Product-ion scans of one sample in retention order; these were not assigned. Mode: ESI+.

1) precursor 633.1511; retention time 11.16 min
#mz;height
224.067;4
225.040;7
225.071;4
243.958;4
285.016;4
299.059;4
355.070;5
356.075;6
357.066;8
371.106;4
373.101;14
374.113;5
445.141;4
633.150;100

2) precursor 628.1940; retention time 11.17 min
#mz;height
223.067;42
225.042;50
266.999;28
285.014;21
286.013;25
297.083;17
299.062;42
355.070;40
357.067;17
359.033;19
371.100;100
372.099;16
373.094;16
445.123;18

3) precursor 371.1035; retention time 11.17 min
#mz;height
77.006;15
95.017;27
107.967;10
117.037;8
121.070;8
131.087;11
281.246;8
285.012;16
296.283;10
313.286;12
331.304;100
332.309;20
349.316;25
355.073;15

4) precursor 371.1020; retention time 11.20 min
#mz;height
75.027;13
95.016;30
113.030;6
204.079;6
267.002;7
285.015;17
288.016;8
299.080;8
313.299;9
331.303;100
355.075;16
356.072;10
368.704;7
369.322;6

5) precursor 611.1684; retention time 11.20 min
#mz;height
223.064;52
225.043;23
266.999;37
281.049;19
285.011;38
299.067;20
355.069;75
356.075;32
357.067;17
371.103;100
372.099;51
373.093;23
429.088;25
445.117;23

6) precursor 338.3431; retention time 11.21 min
#mz;height
80.948;10
87.079;11
107.968;10
123.118;10
149.138;9
154.138;9
214.214;11
235.155;11
241.978;12
271.036;12
284.701;9
322.320;27
324.372;9
338.347;100

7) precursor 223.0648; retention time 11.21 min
#mz;height
116.076;30
117.064;26
164.983;11
178.992;18
179.067;24
182.962;23
184.890;36
185.178;7
191.002;71
207.034;41
209.012;62
217.963;11
223.065;100

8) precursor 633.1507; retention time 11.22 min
#mz;height
223.066;3
225.047;2
267.002;2
268.996;2
298.085;2
300.062;2
356.070;4
357.068;2
358.065;2
371.104;4
372.101;4
373.104;7
374.103;4
633.150;100

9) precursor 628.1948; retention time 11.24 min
#mz;height
207.031;12
223.064;45
225.044;41
266.999;12
281.050;14
285.009;30
297.080;16
299.063;25
355.070;37
356.073;14
371.103;100
372.102;29
373.098;17
445.123;15

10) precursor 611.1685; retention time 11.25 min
#mz;height
207.034;26
223.063;67
224.068;15
225.042;40
267.000;49
285.005;32
287.003;16
299.064;19
355.070;100
356.071;31
371.103;93
372.096;39
373.091;16
447.115;21

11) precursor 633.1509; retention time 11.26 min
#mz;height
162.905;1
223.068;2
225.062;3
267.000;2
268.009;2
287.001;2
301.062;3
356.071;2
358.110;1
371.104;4
373.100;6
374.097;3
447.116;4
633.150;100

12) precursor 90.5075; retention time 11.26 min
#mz;height
78.998;16
88.004;100
88.024;16

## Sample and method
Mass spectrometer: maXis 4G
This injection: run type: blank
Project: Nobel twin study blood plasma
MassIVE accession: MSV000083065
